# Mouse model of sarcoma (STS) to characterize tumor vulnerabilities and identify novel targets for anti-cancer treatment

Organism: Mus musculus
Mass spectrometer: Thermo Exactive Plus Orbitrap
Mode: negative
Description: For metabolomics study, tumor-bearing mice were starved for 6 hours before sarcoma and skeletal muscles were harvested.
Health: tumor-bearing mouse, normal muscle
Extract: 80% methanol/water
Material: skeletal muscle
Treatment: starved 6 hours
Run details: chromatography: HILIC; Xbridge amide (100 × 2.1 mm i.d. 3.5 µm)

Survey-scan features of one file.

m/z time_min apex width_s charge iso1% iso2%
116.929 1.38 2.3e6 5 - - -
141.017 1.43 1.1e6 23 1 5 -
325.185 1.50 6.2e7 7 1 20 4
311.169 1.50 6.0e7 7 1 18 4
339.200 1.50 2.7e7 7 1 21 4
297.153 1.50 2.2e7 8 1 17 4
172.991 1.50 7.6e6 8 1 6 4
187.007 1.50 2.4e6 8 1 8 5
183.010 1.50 9.7e5 7 1 9 5
353.215 1.50 8.2e5 7 1 21 2
323.169 1.50 7.2e5 7 1 21 52
188.986 1.50 6.8e5 8 1 8 4
73.029 1.50 5.6e5 34 - - -
283.138 1.50 5.1e5 8 1 17 3
337.185 1.50 4.3e5 7 1 19 39
637.362 1.50 4.2e5 6 1 39 -
651.378 1.50 4.2e5 6 1 35 -
309.153 1.52 6.4e5 7 1 20 65
295.138 1.52 3.7e5 8 1 23 38
212.002 1.55 5.8e6 9 1 8 5
327.233 1.67 9.9e6 7 1 25 2
277.218 1.69 1.4e7 8 1 19 9
303.233 1.69 1.1e7 8 1 20 2
82.954 1.69 2.0e6 6 - - -
301.217 1.69 1.2e6 6 1 23 -
251.202 1.69 1.0e6 8 1 15 -
84.951 1.69 8.4e5 6 - - -
114.936 1.69 4.4e5 11 - - -
223.170 1.69 4.0e5 6 - - -
237.150 1.69 3.8e5 5 - - -
275.202 1.69 3.6e5 6 - - -
279.233 1.71 2.0e8 7 1 20 -
253.217 1.71 4.4e7 7 1 17 2
227.202 1.71 1.6e7 7 1 14 1
199.170 1.71 2.4e6 7 1 12 -
305.248 1.71 1.9e6 7 1 21 -
293.176 1.71 1.5e6 6 1 20 -
329.249 1.71 1.5e6 8 1 30 -
225.186 1.71 1.4e6 6 1 16 -
297.244 1.71 1.4e6 6 1 19 -
